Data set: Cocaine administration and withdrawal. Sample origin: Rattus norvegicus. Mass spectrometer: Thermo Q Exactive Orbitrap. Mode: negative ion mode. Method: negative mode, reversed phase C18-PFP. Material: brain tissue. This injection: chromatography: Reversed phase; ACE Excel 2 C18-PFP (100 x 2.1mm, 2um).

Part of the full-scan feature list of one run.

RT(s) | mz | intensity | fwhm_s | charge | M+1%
273 | 356.5 | 8.9e3 | 12 | - | -
273 | 607.4 | 6.9e3 | 2 | 1 | 64
273 | 436.3 | 6.4e3 | 3 | - | -
273 | 466.3 | 5.9e3 | 3 | - | -
273 | 952.0 | 1.6e4 | 3 | - | -
273 | 392.2 | 1.4e4 | 2 | - | -
274 | 211.1 | 1.7e4 | 2 | - | -
274 | 250.8 | 9.8e3 | 18 | - | -
274 | 174.2 | 9.4e3 | 2 | - | -
274 | 414.3 | 8.8e3 | 4 | - | -
274 | 952.2 | 8.8e3 | 3 | - | -
274 | 246.1 | 7.7e3 | 3 | - | -
274 | 736.4 | 5.8e3 | 4 | - | -
275 | 215.2 | 1.6e4 | 2 | 1 | 21
275 | 283.2 | 1.1e4 | 3 | 1 | 31
275 | 397.3 | 5.6e3 | 3 | - | -
275 | 403.3 | 2.9e4 | 2 | 1 | 24
275 | 425.2 | 9.3e3 | 5 | - | -
275 | 307.2 | 7.3e3 | 2 | - | -
276 | 206.9 | 6.0e3 | 7 | - | -
276 | 476.4 | 6.2e3 | 3 | - | -
277 | 262.1 | 1.3e4 | 2 | 1 | 18
277 | 250.9 | 1.1e4 | 6 | - | -
277 | 557.6 | 7.2e3 | 4 | - | -
277 | 446.3 | 5.7e3 | 6 | - | -
277 | 452.2 | 1.3e4 | 6 | 1 | 45
277 | 278.2 | 1.1e4 | 2 | 1 | 32
277 | 474.3 | 9.0e3 | 7 | 1 | 33
277 | 366.2 | 8.4e3 | 6 | - | -
277 | 388.2 | 6.6e3 | 8 | - | -
277 | 264.2 | 5.8e3 | 7 | - | -
278 | 899.2 | 8.6e3 | 3 | - | -
278 | 291.1 | 7.5e3 | 4 | - | -
278 | 187.1 | 7.0e3 | 3 | - | -
278 | 621.5 | 2.8e4 | 2 | 1 | 38
278 | 424.2 | 8.7e3 | 4 | - | -
278 | 643.5 | 7.6e3 | 2 | 1 | 38
279 | 587.2 | 1.5e4 | 3 | - | -
279 | 463.4 | 8.5e3 | 2 | 1 | 44
279 | 609.4 | 2.0e4 | 2 | 1 | 50
279 | 398.9 | 1.1e4 | 2 | - | -
279 | 631.2 | 8.8e3 | 3 | 1 | 61
279 | 504.4 | 8.5e3 | 3 | - | -
279 | 421.1 | 8.2e3 | 3 | - | -
279 | 221.2 | 7.9e3 | 2 | - | -
279 | 588.6 | 7.3e3 | 4 | - | -
279 | 736.7 | 6.2e3 | 3 | 1 | 63
279 | 653.3 | 5.8e3 | 4 | - | -
279 | 671.2 | 9.5e3 | 2 | 1 | 32
279 | 338.3 | 7.8e3 | 6 | - | -
279 | 605.0 | 5.9e3 | 4 | - | -
279 | 461.3 | 5.9e3 | 2 | - | -
279 | 627.0 | 5.8e3 | 2 | - | -
279 | 755.8 | 5.6e3 | 3 | 1 | 53
280 | 416.9 | 2.5e4 | 3 | 1 | 18
280 | 299.3 | 2.5e4 | 2 | 1 | 33
280 | 667.2 | 1.1e4 | 2 | - | -
280 | 351.2 | 6.6e3 | 2 | - | -
280 | 606.3 | 6.4e3 | 3 | - | -
280 | 649.2 | 6.1e3 | 2 | - | -
280 | 439.3 | 1.6e4 | 2 | - | -
280 | 522.8 | 9.6e3 | 2 | - | -
280 | 689.3 | 9.4e3 | 2 | - | -
280 | 373.2 | 8.0e3 | 2 | - | -
280 | 375.2 | 7.1e3 | 3 | - | -
281 | 592.7 | 7.8e3 | 3 | - | -
281 | 545.2 | 5.6e3 | 3 | - | -
283 | 364.2 | 3.2e4 | 2 | 1 | 24
283 | 167.0 | 1.3e4 | 11 | - | -
283 | 492.3 | 5.8e3 | 4 | - | -
283 | 472.5 | 5.7e3 | 3 | - | -
283 | 357.3 | 2.1e4 | 2 | - | -
283 | 339.2 | 7.2e3 | 2 | - | -
284 | 422.3 | 4.4e4 | 2 | 1 | 27
284 | 271.2 | 9.1e3 | 2 | - | -
284 | 315.2 | 8.0e3 | 4 | 1 | 33
284 | 377.2 | 2.8e4 | 2 | 1 | 26
284 | 399.2 | 8.7e3 | 2 | - | -
285 | 301.1 | 1.1e4 | 3 | 1 | 28
285 | 440.4 | 9.6e3 | 12 | - | -
285 | 925.8 | 6.2e3 | 4 | - | -
285 | 401.0 | 7.5e3 | 7 | - | -
286 | 342.3 | 1.7e4 | 2 | - | -
286 | 145.0 | 1.0e4 | 58 | - | -
286 | 448.2 | 8.4e3 | 3 | - | -
286 | 531.5 | 7.0e3 | 3 | - | -
287 | 425.2 | 1.7e4 | 2 | 1 | 46
287 | 303.2 | 1.6e4 | 2 | 1 | 32
287 | 362.9 | 2.8e4 | 2 | - | -
287 | 281.3 | 2.4e4 | 2 | 1 | 23
287 | 279.3 | 1.5e4 | 3 | - | -
287 | 424.6 | 1.2e4 | 2 | - | -
287 | 272.9 | 8.2e3 | 9 | 1 | 21
287 | 391.1 | 5.6e3 | 5 | - | -
288 | 400.7 | 5.5e3 | 3 | - | -
288 | 359.3 | 3.1e4 | 2 | 1 | 29
288 | 374.3 | 2.8e4 | 2 | 1 | 30
288 | 227.1 | 1.8e4 | 2 | 1 | 25
288 | 348.0 | 1.2e4 | 2 | 1 | 38
288 | 502.3 | 1.0e4 | 2 | - | -
